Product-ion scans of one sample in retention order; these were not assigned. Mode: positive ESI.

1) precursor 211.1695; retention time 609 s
	81.0701 | 363
	83.0857 | 229
	85.1014 | 179
	95.0856 | 411
	109.0649 | 360
	109.1013 | 630
	123.1169 | 310
	127.0755 | 783
	165.1640 | 354
	211.1695 | 999

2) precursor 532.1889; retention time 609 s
	91.0565 | 343
	119.0847 | 20
	326.9619 | 24
	344.9771 | 619
	415.0379 | 40
	431.0331 | 31
	532.1905 | 999

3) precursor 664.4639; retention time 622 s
	87.0442 | 243
	89.0598 | 999
	121.0649 | 249
	133.0860 | 765
	147.0808 | 167
	165.0911 | 158
	177.1126 | 217
	233.1901 | 300
	277.2162 | 434
	647.4377 | 104

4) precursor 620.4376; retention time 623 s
	87.0443 | 194
	89.0599 | 999
	121.0648 | 298
	133.0861 | 755
	147.0807 | 163
	177.1126 | 192
	233.1902 | 350
	270.3157 | 382
	277.2162 | 454
	603.4116 | 170

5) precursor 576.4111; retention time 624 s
	89.0599 | 999
	121.0649 | 321
	133.0861 | 762
	165.0912 | 248
	177.1126 | 241
	233.1903 | 336
	270.3156 | 676
	277.2162 | 508
	447.2590 | 181
	559.3848 | 264

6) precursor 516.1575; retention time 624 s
	89.0600 | 31
	91.0575 | 216
	121.0650 | 19
	133.0861 | 24
	326.9646 | 20
	344.9771 | 545
	415.0371 | 169
	516.1578 | 999

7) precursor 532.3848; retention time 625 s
	89.0598 | 999
	121.0649 | 443
	133.0861 | 803
	165.0912 | 393
	177.1125 | 220
	209.1173 | 185
	233.1901 | 359
	277.2162 | 494
	403.2328 | 414
	515.3585 | 351

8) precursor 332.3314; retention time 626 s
	91.0543 | 399
	240.2687 | 241
	332.3311 | 999

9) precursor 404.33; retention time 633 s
	101.0598 | 999
	139.0027 | 168
	157.0134 | 278
	404.3320 | 439

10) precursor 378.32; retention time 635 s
	111.0441 | 14
	129.0183 | 465
	139.0027 | 16
	157.0134 | 36
	161.0811 | 15
	185.0811 | 355
	259.1541 | 65
	378.3162 | 999

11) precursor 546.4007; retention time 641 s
	85.1014 | 220
	89.0598 | 999
	121.0649 | 438
	133.0861 | 808
	165.0914 | 286
	177.1125 | 213
	247.2059 | 298
	291.2318 | 423
	403.2330 | 222
	529.3746 | 239

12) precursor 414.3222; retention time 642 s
	85.1014 | 201
	89.0599 | 468
	93.0700 | 78
	121.0649 | 669
	133.0861 | 260
	165.0913 | 468
	177.1124 | 68
	209.1175 | 123
	271.1542 | 999
	414.3166 | 131

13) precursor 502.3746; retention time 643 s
	85.1014 | 233
	89.0599 | 999
	121.0650 | 580
	133.0862 | 663
	165.0914 | 415
	177.1128 | 194
	247.2059 | 242
	291.2320 | 402
	359.2071 | 462
	485.3488 | 256

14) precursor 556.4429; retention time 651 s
	85.1014 | 179
	87.0442 | 52
	89.0599 | 999
	97.1013 | 43
	117.0911 | 70
	133.0861 | 564
	177.1124 | 188
	257.2477 | 76
	371.2282 | 51
	539.4160 | 87

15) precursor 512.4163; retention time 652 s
	85.1014 | 180
	89.0598 | 999
	97.1013 | 39
	117.0911 | 51
	133.0860 | 564
	177.1123 | 179
	257.2476 | 78
	301.2736 | 44
	327.2015 | 88
	495.3894 | 123

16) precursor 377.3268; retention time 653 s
	85.1014 | 453
	89.0599 | 999
	107.0704 | 69
	111.1168 | 31
	133.0861 | 492
	151.0967 | 83
	177.1125 | 104
	195.1230 | 507

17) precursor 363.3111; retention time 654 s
	85.1014 | 163
	89.0599 | 999
	107.0704 | 57
	133.0861 | 363
	151.0967 | 55
	177.1125 | 67
	195.1230 | 186
	363.3089 | 38

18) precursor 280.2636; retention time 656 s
	81.0701 | 829
	83.0857 | 569
	95.0856 | 985
	97.1013 | 436
	109.1013 | 719
	121.1013 | 268
	123.1169 | 373
	245.2265 | 612
	263.2371 | 999
	280.2632 | 650

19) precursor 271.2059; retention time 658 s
	109.1014 | 55
	119.0859 | 45
	159.1168 | 39
	173.0968 | 35
	183.1173 | 29
	187.1120 | 315
	201.1275 | 33
	215.1432 | 101
	253.1955 | 50
	271.2030 | 999

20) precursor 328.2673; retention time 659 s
	81.0701 | 533
	83.0858 | 407
	95.0856 | 752
	97.1013 | 291
	109.1013 | 450
	245.2265 | 477
	263.2371 | 561
	280.2635 | 350
	287.2402 | 726
	328.2626 | 999

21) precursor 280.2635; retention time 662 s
	81.0701 | 698
	83.0857 | 433
	95.0857 | 868
	97.1012 | 306
	109.1014 | 568
	133.1013 | 324
	161.1329 | 278
	245.2267 | 629
	263.2367 | 631
	280.2612 | 999

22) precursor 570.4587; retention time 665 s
	85.1014 | 145
	89.0599 | 999
	133.0861 | 640
	177.1125 | 234
	223.0644 | 61
	227.2011 | 234
	271.2632 | 67
	299.0605 | 72
	371.2296 | 89
	553.4338 | 126

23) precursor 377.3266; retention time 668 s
	85.1014 | 150
	89.0599 | 999
	97.1015 | 34
	107.0704 | 66
	133.0861 | 410
	151.0968 | 68
	177.1124 | 71
	195.1230 | 260
	336.2440 | 56
	377.3257 | 48

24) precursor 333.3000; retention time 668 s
	85.1014 | 162
	89.0599 | 999
	107.0704 | 54
	133.0861 | 202
	151.0967 | 341

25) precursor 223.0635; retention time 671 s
	88.9854 | 32
	90.9104 | 37
	91.0574 | 65
	91.9296 | 42
	139.1020 | 33
	207.0328 | 58
	209.0124 | 45
	223.0638 | 999

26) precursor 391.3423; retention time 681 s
	85.1014 | 169
	89.0599 | 999
	97.1015 | 30
	107.0705 | 67
	133.0861 | 382
	151.0967 | 63
	177.1125 | 69
	195.1230 | 197
	391.3421 | 44

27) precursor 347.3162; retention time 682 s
	85.1014 | 163
	89.0599 | 999
	107.0704 | 53
	133.0860 | 199
	151.0967 | 322

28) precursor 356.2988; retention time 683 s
	81.0701 | 653
	83.0858 | 432
	95.0856 | 836
	97.1014 | 427
	109.1013 | 573
	123.1168 | 358
	147.1169 | 284
	273.2579 | 608
	291.2682 | 999
	308.2950 | 527

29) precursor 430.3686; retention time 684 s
	81.0702 | 123
	93.0700 | 999
	105.0700 | 88
	109.1012 | 87
	110.0965 | 179
	133.1013 | 880
	150.1278 | 149
	151.1120 | 553
	168.1385 | 395
	430.3687 | 533

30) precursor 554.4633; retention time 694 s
	83.0856 | 54
	85.1014 | 185
	89.0599 | 999
	97.1014 | 68
	117.0912 | 49
	133.0861 | 562
	177.1125 | 155
	299.2937 | 52
	327.2016 | 102
	537.4368 | 123

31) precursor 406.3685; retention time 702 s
	91.0542 | 74
	93.0700 | 999
	105.0701 | 74
	110.0964 | 128
	133.1013 | 758
	150.1280 | 93
	151.1120 | 596
	168.1387 | 227
	256.2638 | 888
	365.2875 | 99

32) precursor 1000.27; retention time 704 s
	91.0575 | 787
	167.0555 | 271
	223.0640 | 365
	225.0432 | 434
	285.0099 | 610
	299.0618 | 999
	355.0706 | 855
	359.0289 | 623
	371.1010 | 130
	429.0884 | 202

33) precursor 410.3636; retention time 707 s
	95.0857 | 140
	97.1012 | 97
	140.1072 | 470
	172.1336 | 999

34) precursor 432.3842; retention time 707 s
	91.0543 | 83
	93.0700 | 999
	105.0701 | 67
	110.0966 | 192
	133.1014 | 791
	150.1280 | 134
	151.1120 | 566
	168.1386 | 408
	282.2792 | 150
	432.3848 | 144

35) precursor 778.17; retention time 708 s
	91.0576 | 969
	167.0556 | 351
	223.0642 | 557
	225.0434 | 535
	299.0618 | 999
	344.9772 | 757
	355.0709 | 498
	415.0370 | 987
	418.9956 | 898
	489.0564 | 909

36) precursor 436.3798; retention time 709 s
	95.0857 | 203
	97.1013 | 111
	123.0806 | 44
	140.1072 | 511
	172.1335 | 999

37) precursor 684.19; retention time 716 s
	91.0576 | 187
	223.0640 | 122
	225.0435 | 191
	285.0101 | 171
	297.0461 | 999
	299.0615 | 284
	353.0732 | 909
	355.0706 | 201
	371.0651 | 579
	427.0916 | 726

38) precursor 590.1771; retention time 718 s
	91.0575 | 242
	149.0452 | 61
	167.0557 | 194
	400.9855 | 178
	402.9642 | 54
	418.9959 | 859
	489.0587 | 30
	590.1772 | 999

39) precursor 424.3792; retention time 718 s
	109.1015 | 123
	154.1230 | 721
	186.1492 | 999
	406.3505 | 57

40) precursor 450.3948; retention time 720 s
	95.0856 | 30
	109.1013 | 116
	137.0963 | 43
	154.1229 | 666
	186.1491 | 999

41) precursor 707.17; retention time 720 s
	91.0576 | 367
	287.0067 | 67
	301.0605 | 90
	357.0703 | 162
	358.0688 | 253
	361.0266 | 85
	362.0296 | 91
	432.0865 | 74
	587.4133 | 194
	707.1734 | 999

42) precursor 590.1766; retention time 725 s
	91.0575 | 198
	149.0448 | 52
	167.0558 | 129
	400.9847 | 143
	402.9636 | 44
	418.9956 | 739
	489.0568 | 30
	590.1770 | 999

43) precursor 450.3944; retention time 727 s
	95.0859 | 42
	109.1014 | 97
	154.1229 | 638
	186.1492 | 999
	432.3639 | 30

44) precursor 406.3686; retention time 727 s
	91.0544 | 174
	93.0700 | 296
	110.0965 | 55
	119.0857 | 798
	136.1123 | 999
	138.1281 | 30
	151.1120 | 358
	168.1385 | 493
	256.2635 | 113
	374.3431 | 59

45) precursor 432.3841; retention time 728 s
	81.0702 | 40
	91.0543 | 206
	93.0700 | 374
	95.0856 | 54
	110.0965 | 50
	119.0857 | 825
	136.1123 | 999
	151.1120 | 347
	168.1385 | 435
	400.3579 | 86

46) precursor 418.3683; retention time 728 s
	81.0701 | 90
	91.0543 | 147
	93.0700 | 403
	95.0856 | 216
	109.1013 | 121
	119.0857 | 353
	136.1122 | 308
	137.0963 | 169
	154.1228 | 999
	282.2792 | 114

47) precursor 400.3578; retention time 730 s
	91.0543 | 122
	93.0700 | 100
	119.0856 | 999
	136.1122 | 339

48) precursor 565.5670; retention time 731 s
	281.2951 | 326
	282.2790 | 971
	299.3055 | 225
	309.3262 | 304
	310.3103 | 999
	327.3372 | 225
	565.5665 | 151

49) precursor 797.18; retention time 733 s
	91.0575 | 178
	167.0559 | 44
	287.0063 | 42
	301.0600 | 52
	356.0728 | 95
	357.0679 | 173
	358.0675 | 166
	361.0285 | 45
	362.0294 | 47
	797.1843 | 999

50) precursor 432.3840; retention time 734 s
	91.0543 | 205
	93.0699 | 386
	95.0856 | 51
	110.0965 | 51
	119.0856 | 804
	136.1122 | 999
	138.1278 | 46
	151.1119 | 335
	168.1384 | 483
	400.3576 | 83

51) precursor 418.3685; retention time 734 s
	91.0543 | 126
	93.0700 | 381
	95.0856 | 175
	109.1013 | 95
	110.0964 | 72
	119.0856 | 301
	136.1122 | 269
	137.0962 | 144
	154.1228 | 999
	282.2789 | 96

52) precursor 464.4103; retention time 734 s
	81.0701 | 39
	91.0543 | 35
	93.0701 | 33
	119.0856 | 91
	133.1013 | 31
	136.1122 | 86
	151.1118 | 32
	168.1385 | 735
	200.1647 | 999
	432.3842 | 80

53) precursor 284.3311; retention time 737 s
	80.9481 | 9
	87.9770 | 9
	88.0759 | 13
	102.0917 | 8
	284.3307 | 999

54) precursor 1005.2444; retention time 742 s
	91.0574 | 503
	149.0457 | 76
	167.0556 | 133
	287.0096 | 74
	299.0612 | 125
	300.0619 | 99
	301.0570 | 98
	355.0692 | 77
	356.0723 | 84
	1005.2439 | 999

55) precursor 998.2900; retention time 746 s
	91.0575 | 704
	167.0558 | 271
	225.0434 | 211
	285.0096 | 559
	299.0617 | 767
	355.0705 | 999
	359.0292 | 654
	371.1023 | 192
	373.0811 | 117
	429.0893 | 296

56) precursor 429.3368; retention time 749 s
	95.0857 | 492
	109.1014 | 520
	121.1013 | 354
	147.1170 | 353
	149.1328 | 434
	203.1794 | 358
	219.1748 | 999
	399.3264 | 955
	411.3263 | 479
	429.3396 | 622

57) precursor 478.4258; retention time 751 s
	81.0693 | 39
	182.1542 | 723
	214.1804 | 999
	446.3994 | 65

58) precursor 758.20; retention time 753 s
	91.0575 | 116
	285.0095 | 99
	297.0459 | 999
	299.0620 | 115
	353.0728 | 958
	355.0703 | 153
	359.0291 | 104
	371.0647 | 289
	427.0915 | 418
	501.1102 | 177

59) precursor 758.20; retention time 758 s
	91.0575 | 206
	107.0524 | 129
	167.0555 | 108
	285.0096 | 120
	299.0617 | 193
	359.0291 | 267
	371.0652 | 999
	427.0915 | 724
	445.0836 | 172
	501.1103 | 246

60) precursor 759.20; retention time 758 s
	91.0575 | 382
	154.1229 | 347
	186.1491 | 890
	359.0288 | 250
	371.0652 | 999
	372.0660 | 939
	427.0915 | 603
	428.0925 | 726
	446.0850 | 239
	502.1114 | 326

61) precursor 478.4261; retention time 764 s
	109.1014 | 122
	154.1229 | 665
	186.1491 | 999
	446.4023 | 48

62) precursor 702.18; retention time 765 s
	91.0575 | 829
	167.0558 | 410
	239.0960 | 268
	285.0098 | 458
	299.0617 | 999
	344.9773 | 223
	355.0705 | 825
	359.0293 | 493
	371.0648 | 179
	415.0374 | 335

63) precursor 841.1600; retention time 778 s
	91.0577 | 203
	149.0453 | 33
	167.0557 | 147
	168.0547 | 26
	301.0593 | 36
	357.0691 | 32
	478.0040 | 28
	505.1863 | 30
	577.4290 | 28
	841.1562 | 999

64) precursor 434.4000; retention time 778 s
	91.0544 | 191
	93.0701 | 344
	110.0968 | 43
	119.0858 | 789
	136.1124 | 999
	138.1280 | 45
	151.1120 | 359
	168.1386 | 406
	284.2950 | 92
	402.3737 | 68

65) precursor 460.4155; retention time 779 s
	81.0701 | 47
	91.0544 | 205
	93.0701 | 370
	95.0857 | 54
	119.0857 | 803
	136.1123 | 999
	138.1282 | 56
	151.1120 | 379
	168.1386 | 411
	428.3900 | 88

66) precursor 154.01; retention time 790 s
	84.9600 | 999
	89.0022 | 260
	90.0010 | 525
	99.0062 | 211
	99.9871 | 218
	101.0114 | 386
	102.9704 | 256
	112.9669 | 915
	130.9777 | 325
	130.9892 | 232

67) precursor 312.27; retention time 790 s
	84.9599 | 102
	174.9003 | 56
	192.9111 | 116
	210.9217 | 46
	220.9060 | 63
	247.9041 | 93
	248.9008 | 221
	265.9147 | 84
	266.9114 | 104
	312.2686 | 999

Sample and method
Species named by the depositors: Coral reef
Material: seawater exudate (dissolved organic matter)
Setting: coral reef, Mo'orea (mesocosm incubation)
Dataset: IIN - Coral Reef Metabolites Moorea
MassIVE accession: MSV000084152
